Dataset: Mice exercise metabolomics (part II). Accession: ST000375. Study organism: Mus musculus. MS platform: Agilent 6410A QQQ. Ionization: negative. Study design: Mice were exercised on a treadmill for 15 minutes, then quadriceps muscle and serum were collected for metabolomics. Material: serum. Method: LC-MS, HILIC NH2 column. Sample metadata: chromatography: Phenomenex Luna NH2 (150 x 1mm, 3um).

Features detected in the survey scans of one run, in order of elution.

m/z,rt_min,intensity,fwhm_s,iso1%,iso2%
187.106,16.30,1.1e3,9,-,-
307.000,16.30,8.8e2,7,-,-
404.949,16.30,8.7e2,7,-,-
444.250,16.30,8.0e2,24,-,-
505.280,16.31,8.3e2,10,-,-
330.925,16.33,1.2e3,6,-,-
335.911,16.33,8.5e2,28,-,-
193.061,16.35,9.6e2,9,-,-
121.038,16.35,8.8e2,21,-,-
343.031,16.35,7.5e2,9,-,-
219.852,16.36,1.9e3,12,-,-
188.064,16.36,7.7e2,14,-,-
290.050,16.38,1.3e3,6,-,-
806.130,16.40,1.8e3,8,27,-
199.811,16.40,1.8e3,11,-,-
173.967,16.40,1.5e3,21,-,-
207.022,16.40,1.4e3,11,-,-
391.578,16.40,1.4e3,9,-,-
193.065,16.41,1.0e3,20,-,-
208.078,16.43,9.8e2,7,-,-
115.081,16.43,9.7e2,26,-,-
263.063,16.43,9.4e2,16,-,-
136.896,16.43,8.8e2,58,-,-
272.889,16.45,1.8e3,13,-,-
330.917,16.45,1.7e3,6,-,-
426.886,16.45,1.2e3,7,-,-
488.292,16.45,8.8e2,22,-,-
174.960,16.46,1.6e3,40,-,-
489.287,16.46,1.5e3,18,-,-
444.909,16.48,1.4e3,6,-,-
365.934,16.50,1.4e3,6,-,-
477.272,16.50,7.8e2,27,-,-
88.993,16.51,1.3e3,7,-,-
339.037,16.51,9.8e2,14,-,-
299.825,16.53,1.9e3,42,-,-
488.283,16.53,1.1e3,8,-,-
208.075,16.53,9.2e2,9,-,-
513.298,16.55,7.4e2,16,-,-
335.801,16.58,9.2e2,29,-,-
314.912,16.60,1.3e3,31,-,-
